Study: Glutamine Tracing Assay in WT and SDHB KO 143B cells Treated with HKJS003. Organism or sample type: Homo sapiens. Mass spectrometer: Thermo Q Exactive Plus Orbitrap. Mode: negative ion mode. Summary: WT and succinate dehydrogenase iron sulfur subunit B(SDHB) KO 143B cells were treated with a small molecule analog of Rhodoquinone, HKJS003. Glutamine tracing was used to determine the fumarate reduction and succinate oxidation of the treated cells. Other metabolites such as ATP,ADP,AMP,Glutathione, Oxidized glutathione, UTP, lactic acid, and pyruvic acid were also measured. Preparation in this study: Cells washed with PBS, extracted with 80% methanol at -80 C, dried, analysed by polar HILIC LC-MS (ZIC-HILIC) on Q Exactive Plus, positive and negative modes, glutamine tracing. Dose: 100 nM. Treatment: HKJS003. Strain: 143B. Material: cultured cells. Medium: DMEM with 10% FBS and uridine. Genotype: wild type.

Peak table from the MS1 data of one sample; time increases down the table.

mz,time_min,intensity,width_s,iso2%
192.089,10.93,7.1e4,7,-
259.840,10.93,2.7e5,6,-
550.937,10.93,1.3e5,15,15
216.919,10.95,1.7e5,15,-
602.910,10.96,1.1e5,13,-
160.070,10.98,1.2e5,17,-
266.116,10.98,9.0e4,12,-
231.089,10.98,8.3e4,38,-
167.057,10.98,7.1e4,7,-
260.115,10.98,6.6e4,4,-
353.899,10.98,6.8e4,8,-
290.968,11.00,7.0e4,10,-
169.086,11.00,6.7e4,26,-
87.035,11.03,8.0e4,9,-
129.038,11.03,7.7e4,10,-
129.018,11.05,5.0e5,13,14
177.022,11.05,3.6e5,13,-
176.018,11.05,2.9e5,13,-
117.019,11.05,1.9e5,6,-
132.028,11.05,1.8e5,13,-
184.954,11.05,9.1e4,17,-
290.945,11.05,7.3e4,9,-
116.079,11.05,6.6e4,10,-
294.994,11.07,1.2e5,35,-
176.935,11.07,1.1e5,61,-
299.007,11.08,6.9e4,29,-
133.065,11.12,6.7e4,26,-
93.000,11.12,6.4e4,13,-
458.949,11.13,1.0e5,23,-
360.971,11.15,3.4e5,23,-
212.057,11.17,8.9e4,9,-
164.115,11.17,7.2e4,22,-
168.990,11.19,1.4e5,17,-
340.993,11.19,1.4e5,19,-
604.071,11.20,8.7e4,13,-
398.956,11.22,1.2e5,15,-
251.968,11.22,8.8e4,15,-
504.945,11.22,7.7e4,20,-
438.915,11.22,6.7e4,16,-
481.978,11.24,1.8e5,15,-
98.966,11.24,7.5e4,111,-
116.042,11.24,7.1e4,96,-
482.975,11.25,3.9e5,15,3
117.020,11.27,2.3e5,15,-
84.019,11.27,1.0e5,16,-
218.068,11.27,1.0e5,35,-
189.041,11.27,9.7e4,6,-
117.045,11.27,8.9e4,6,-
155.045,11.27,7.8e4,28,-
99.044,11.27,7.2e4,191,-
170.996,11.27,6.5e4,22,-
112.998,11.27,6.4e4,35,-
203.057,11.29,1.4e5,32,-
170.046,11.29,1.1e5,12,-
122.071,11.29,6.2e4,6,-
369.000,11.34,2.0e5,18,-
117.019,11.39,3.0e5,7,-
228.089,11.39,2.5e5,11,-
241.084,11.39,1.5e5,3,-
155.035,11.39,1.5e5,12,-
148.062,11.39,1.5e5,29,-
169.051,11.39,1.4e5,25,-
141.030,11.39,1.4e5,9,-
176.082,11.39,1.4e5,25,-
243.100,11.39,1.4e5,9,-
230.104,11.39,1.3e5,3,-
240.089,11.39,1.3e5,3,-
172.051,11.39,1.2e5,12,-
132.039,11.39,1.2e5,15,-
172.070,11.39,1.1e5,6,-
190.062,11.39,1.1e5,25,-
180.077,11.39,1.1e5,25,-
212.057,11.39,1.1e5,22,-
97.003,11.39,1.0e5,9,-
215.093,11.39,9.4e4,28,-
186.067,11.39,9.2e4,10,-
123.038,11.39,9.1e4,12,-
201.089,11.39,8.8e4,15,-
144.019,11.39,8.7e4,15,-
177.022,11.39,8.7e4,12,-
198.040,11.39,8.2e4,36,-
187.073,11.39,8.2e4,15,-
139.014,11.39,7.9e4,12,-
153.066,11.39,7.6e4,10,-
130.094,11.39,7.4e4,214,-
266.116,11.39,7.1e4,4,-
93.045,11.39,7.1e4,6,-
231.089,11.39,7.0e4,4,-
180.041,11.39,6.8e4,9,-
123.067,11.39,6.8e4,6,-
178.025,11.41,3.1e5,13,-
176.018,11.41,7.9e4,12,-
300.011,11.42,7.0e4,36,-
422.088,11.56,1.2e5,9,-
149.054,11.56,6.9e4,19,-
118.004,11.56,6.8e4,10,-
219.088,11.56,6.5e4,10,-
182.047,11.56,6.5e4,13,-
338.049,11.56,1.7e5,38,-
408.007,11.56,8.8e4,41,-
216.928,11.58,1.8e5,93,-
117.020,11.58,1.6e5,10,-
76.003,11.58,1.3e5,10,-
107.037,11.58,8.5e4,12,-
162.030,11.58,7.9e4,12,-
146.046,11.58,7.5e4,10,-
115.029,11.58,7.3e4,19,-
136.990,11.58,7.0e4,103,-
97.003,11.58,6.7e4,13,-
344.062,11.63,1.3e5,35,-
371.018,11.63,9.8e4,37,-
343.066,11.65,2.1e5,42,-
401.993,11.65,1.2e5,39,-
372.016,11.65,7.8e4,33,-
136.961,11.65,7.7e4,74,-
90.026,11.65,6.9e4,48,-
95.915,11.68,1.5e5,23,-
370.021,11.70,4.2e5,39,-
376.035,11.70,3.2e5,37,-
377.033,11.70,9.1e4,39,-
407.010,11.73,1.4e5,41,-
156.894,11.75,6.4e4,46,-
309.958,11.78,6.3e4,17,-
220.084,11.80,6.9e4,6,-
132.039,11.80,6.7e4,10,-
218.068,11.82,8.6e4,6,-
143.035,11.82,8.2e4,7,-
182.046,11.82,7.8e4,19,-
146.046,11.82,6.8e4,13,-
219.088,11.85,9.3e4,7,-
521.984,11.87,1.3e5,19,-
522.981,11.87,7.8e4,15,-
601.011,11.88,6.4e4,12,-
162.893,11.90,1.0e5,70,-
133.991,11.90,9.5e4,159,-
159.893,11.90,6.8e4,49,-
79.029,11.92,7.2e4,29,-
112.936,11.94,7.6e4,52,-
117.019,11.97,1.7e5,4,-
350.861,11.97,8.6e4,51,-
160.892,11.97,7.1e4,54,-
143.036,11.99,9.3e4,36,-
80.010,11.99,6.4e4,41,-
158.943,12.07,1.2e5,68,-
273.884,12.09,1.7e5,45,-
136.949,12.09,9.1e4,89,-
294.831,12.09,7.6e4,25,-
161.913,12.09,6.9e4,78,-
176.941,12.11,6.8e4,57,-
115.029,12.11,6.4e4,19,-
224.916,12.14,6.2e4,48,-
274.881,12.16,6.7e4,37,-
84.019,12.21,8.6e4,19,-
197.082,12.21,7.2e4,20,-
215.093,12.21,6.5e4,48,-
235.953,12.31,1.2e5,68,-
146.965,12.33,1.0e5,20,-
79.029,12.33,7.5e4,17,-
94.040,12.33,7.1e4,17,-
132.039,12.33,7.1e4,23,-
80.010,12.33,6.9e4,25,-
218.104,12.33,6.7e4,25,-
265.057,12.36,2.0e5,19,-
313.186,12.38,1.0e5,14,-
203.088,12.38,9.6e4,22,-
319.064,12.38,6.9e4,13,-
117.019,12.40,1.5e5,6,-
185.090,12.40,1.3e5,17,-
170.996,12.40,8.7e4,78,-
212.057,12.40,6.4e4,38,-
115.920,12.43,8.5e4,45,-
117.020,12.48,1.4e5,6,-
164.115,12.48,6.2e4,80,-
76.003,12.50,1.2e5,12,-
216.051,12.50,1.1e5,13,-
104.024,12.50,8.8e4,10,-
220.084,12.50,7.8e4,9,-
159.527,12.50,7.7e4,10,-
310.079,12.50,6.5e4,9,-
240.051,12.50,4.5e5,10,-
326.076,12.50,2.6e5,10,-
419.988,12.50,2.4e5,9,5
110.024,12.52,3.4e5,16,-
330.097,12.52,2.7e5,10,-
307.069,12.52,2.2e5,10,9
329.094,12.52,1.5e5,10,-
328.090,12.52,1.4e5,10,-
308.066,12.52,1.0e5,10,-
440.022,12.52,7.4e4,13,-
323.073,12.52,6.7e4,9,-
312.085,12.52,6.5e4,7,-
342.044,12.53,3.3e5,13,2
331.093,12.53,1.5e5,10,-
364.027,12.53,6.3e4,13,-
84.019,12.55,1.1e5,6,-
447.943,12.55,6.8e4,10,-
169.123,12.62,6.8e4,46,-
115.029,12.64,8.1e4,7,-
131.083,12.67,9.4e4,9,-
84.027,12.67,6.3e4,9,-
